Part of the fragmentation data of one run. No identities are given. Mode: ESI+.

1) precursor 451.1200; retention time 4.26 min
{(434.143, 999) (300.041, 931) (435.056, 858) (433.133, 853) (435.199, 802) (420.133, 799) (367.131, 752) (436.173, 738) (433.176, 734) (434.226, 718) (337.072, 669) (432.145, 653) (289.147, 628) (411.141, 603) (415.224, 561) (435.259, 560) (410.228, 552) (434.194, 540)}

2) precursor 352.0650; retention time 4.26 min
{(288.048, 999) (296.258, 729) (320.075, 668) (260.055, 578) (338.267, 524) (320.255, 303) (232.060, 293) (306.126, 237) (321.076, 225) (324.129, 166) (335.163, 147) (312.123, 120) (309.087, 118) (289.048, 115) (261.057, 111) (204.064, 105) (292.082, 102) (233.061, 101)}

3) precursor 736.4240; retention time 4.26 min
{(736.421, 999) (636.365, 381) (619.336, 186) (704.258, 128) (154.085, 115) (718.288, 106) (620.339, 101) (720.271, 96) (717.306, 96) (703.253, 90) (721.413, 89) (707.291, 89) (718.311, 88) (719.253, 85) (721.285, 81) (590.208, 78) (649.203, 78) (676.195, 78)}

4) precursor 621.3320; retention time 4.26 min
{(453.080, 999) (603.325, 752) (588.150, 394) (606.160, 302) (605.208, 290) (365.066, 262) (399.098, 252) (605.251, 224) (337.068, 216) (606.208, 210) (604.191, 206) (604.323, 197) (560.148, 192) (447.151, 154) (580.173, 146) (605.348, 145) (391.084, 143) (603.247, 139)}

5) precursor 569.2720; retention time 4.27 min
{(553.286, 999) (527.274, 864) (524.228, 801) (554.287, 577) (484.192, 574) (528.295, 567) (292.142, 547) (468.190, 516) (486.189, 501) (551.273, 479) (526.257, 471) (486.206, 437) (552.259, 409) (551.183, 387) (337.070, 371) (480.293, 363) (508.265, 351) (405.178, 347)}

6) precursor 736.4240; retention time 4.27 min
{(736.417, 999) (619.349, 208) (721.255, 182) (719.257, 143) (291.168, 143) (719.412, 141) (717.355, 140) (718.249, 136) (721.413, 129) (637.384, 128) (717.300, 121) (200.064, 119) (177.095, 116) (673.241, 113) (720.401, 110) (718.214, 106) (717.218, 103) (676.241, 102)}

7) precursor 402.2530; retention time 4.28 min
{(384.275, 999) (324.254, 355) (296.258, 330) (385.278, 261) (342.264, 231) (278.248, 213) (280.263, 166) (306.243, 161) (295.227, 135) (320.259, 130) (338.268, 104) (366.263, 96) (356.279, 95) (325.255, 79) (297.262, 61) (307.237, 59) (279.249, 50) (343.268, 50)}

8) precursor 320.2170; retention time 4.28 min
{(278.248, 999) (306.242, 425) (280.262, 168) (279.252, 138) (133.100, 67) (288.048, 64) (306.123, 46) (302.253, 41)}

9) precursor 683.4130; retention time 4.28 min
{(288.123, 999) (109.065, 397) (360.274, 319) (314.272, 225) (289.127, 181) (342.263, 167) (180.067, 157) (262.106, 146) (665.406, 128) (296.259, 128) (274.107, 120) (361.279, 105) (135.048, 95) (667.221, 63) (278.250, 59) (667.283, 50) (260.128, 47) (647.384, 46)}

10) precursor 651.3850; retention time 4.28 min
{(360.274, 999) (342.265, 785) (554.320, 737) (314.269, 609) (651.386, 600) (345.252, 579) (296.260, 564) (274.110, 396) (109.064, 369) (278.247, 247) (276.126, 245) (537.296, 227) (633.371, 224) (324.252, 220) (361.274, 218) (166.050, 206) (468.330, 185) (636.361, 178)}

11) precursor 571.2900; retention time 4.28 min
{(486.215, 999) (527.275, 803) (553.295, 545) (554.289, 388) (485.229, 385) (528.277, 381) (468.198, 352) (440.205, 307) (487.216, 304) (536.269, 212) (292.137, 209) (274.129, 193) (526.275, 185) (469.201, 181) (442.233, 180) (443.201, 161) (510.288, 151) (353.151, 147)}

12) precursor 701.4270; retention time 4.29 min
{(288.123, 999) (109.064, 406) (683.408, 367) (360.274, 350) (342.263, 223) (296.260, 169) (289.123, 146) (361.279, 144) (180.066, 127) (671.216, 121) (665.396, 110) (684.412, 95) (683.441, 88) (135.042, 87) (274.104, 87) (314.276, 81) (305.150, 80) (314.262, 79)}

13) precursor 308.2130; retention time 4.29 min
{(266.248, 999) (223.074, 971) (292.092, 801) (293.086, 726) (282.088, 633) (289.088, 605) (294.277, 541) (225.049, 528) (281.119, 520) (281.084, 493) (281.046, 490) (308.216, 455) (195.141, 450) (197.098, 442) (279.249, 425) (289.233, 415)}

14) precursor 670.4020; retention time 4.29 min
{(314.271, 999) (651.393, 899) (360.278, 819) (652.385, 633) (514.153, 622) (296.254, 510) (342.266, 509) (361.277, 426) (653.389, 405) (274.107, 371) (670.403, 312) (166.052, 308) (360.260, 293) (276.120, 272) (294.132, 269) (486.340, 248) (296.268, 246) (345.250, 246)}

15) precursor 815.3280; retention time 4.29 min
{(815.330, 999) (703.162, 950) (645.150, 431) (797.281, 386) (646.162, 275) (704.173, 253) (135.045, 220) (474.080, 207) (304.195, 199) (687.204, 196) (274.104, 194) (798.260, 194) (591.129, 192) (757.380, 192) (510.083, 191) (784.195, 191) (513.160, 166) (697.186, 163)}

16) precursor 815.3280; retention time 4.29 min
{(703.161, 999) (797.313, 589) (800.326, 534) (561.090, 512) (154.085, 510) (612.147, 492) (617.146, 467) (668.209, 448) (703.128, 430) (673.155, 388) (701.170, 378) (358.011, 348) (631.501, 348) (797.275, 348) (799.253, 342) (786.195, 325) (771.823, 324) (367.053, 321)}

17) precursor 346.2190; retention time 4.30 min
{(245.202, 999) (244.194, 498) (174.116, 435) (274.168, 339) (246.205, 191) (231.186, 134) (330.230, 121) (275.172, 77) (175.119, 62) (229.170, 51) (161.108, 50) (159.092, 46)}

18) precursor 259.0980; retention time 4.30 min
{(241.133, 999) (213.139, 388) (242.138, 184) (199.124, 63) (173.107, 55)}

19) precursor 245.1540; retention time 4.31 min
{(229.170, 999) (174.115, 397) (230.173, 247) (159.092, 90) (175.116, 65) (187.123, 64)}

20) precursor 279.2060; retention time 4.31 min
{(201.046, 999) (202.049, 173) (260.238, 155) (239.079, 83) (150.131, 78)}

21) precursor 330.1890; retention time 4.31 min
{(271.217, 999) (231.186, 424) (272.220, 242) (259.145, 226) (160.098, 112) (313.189, 98) (316.096, 59) (200.126, 53) (232.193, 51) (311.088, 44) (260.149, 43)}

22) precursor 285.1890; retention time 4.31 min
{(285.185, 999) (272.154, 444) (267.064, 430) (177.055, 288) (257.127, 255) (245.124, 205) (260.055, 203) (268.065, 183) (242.118, 166) (267.137, 150) (271.048, 138) (227.143, 134) (174.112, 122) (214.089, 118) (259.148, 116) (257.081, 108) (244.128, 103) (260.126, 101)}

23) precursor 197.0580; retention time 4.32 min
{(139.068, 999) (197.058, 896) (180.068, 801) (159.093, 760) (171.081, 687) (169.097, 545) (113.963, 532) (157.073, 461) (156.090, 453) (155.084, 399) (182.110, 367) (141.073, 359) (143.083, 355) (144.078, 323) (72.936, 320) (181.101, 310) (183.115, 295) (181.079, 255)}

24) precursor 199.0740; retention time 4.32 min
{(199.075, 999) (159.088, 330) (180.068, 301) (157.075, 152) (172.073, 100) (158.064, 90) (143.088, 88) (171.116, 87) (157.065, 84) (159.105, 77) (183.109, 67) (160.100, 58) (171.085, 55) (185.085, 54) (170.066, 53) (197.104, 52) (171.097, 49) (181.061, 49)}

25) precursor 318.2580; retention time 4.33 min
{(256.264, 999) (235.025, 256) (288.051, 187) (257.269, 177) (249.124, 170) (260.056, 139) (279.097, 106) (278.246, 95) (232.061, 95) (300.290, 90) (275.198, 61) (303.116, 61) (272.057, 60) (219.141, 59) (301.190, 55) (176.034, 55) (289.049, 50)}

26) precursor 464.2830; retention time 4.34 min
{(351.225, 999) (439.222, 256) (305.220, 190) (352.226, 148) (238.141, 86) (447.198, 42) (333.215, 41)}

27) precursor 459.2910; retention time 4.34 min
{(441.297, 999) (152.059, 918) (442.166, 819) (330.130, 760) (325.177, 737) (443.263, 718) (442.238, 676) (444.175, 622) (359.119, 573) (417.115, 555) (443.203, 541) (301.176, 534) (359.136, 526) (444.130, 523) (444.202, 503)}

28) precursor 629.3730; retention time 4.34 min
{(611.263, 999) (611.198, 893) (180.068, 584) (109.065, 573) (569.228, 573) (614.245, 537) (288.116, 534) (613.238, 492) (613.321, 491) (330.123, 481) (135.043, 440) (469.210, 429) (410.123, 408) (583.257, 402) (613.280, 394) (86.098, 375) (397.070, 373) (474.157, 373)}

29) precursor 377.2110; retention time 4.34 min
{(345.217, 999) (347.232, 896) (245.196, 502) (361.250, 244) (302.228, 226) (359.234, 174) (346.218, 140) (348.233, 136) (244.193, 136) (358.257, 127) (245.164, 101) (287.171, 96) (327.207, 95) (329.223, 93) (362.145, 79) (362.180, 75) (362.105, 73) (265.093, 71)}

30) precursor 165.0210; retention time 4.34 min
{(127.051, 999) (152.061, 580) (124.024, 298) (124.957, 273) (83.927, 256) (153.066, 248) (108.963, 230) (109.031, 217) (145.072, 215) (154.079, 193)}

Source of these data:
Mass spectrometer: Xevo TQ MS
Run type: pooled QC
Study: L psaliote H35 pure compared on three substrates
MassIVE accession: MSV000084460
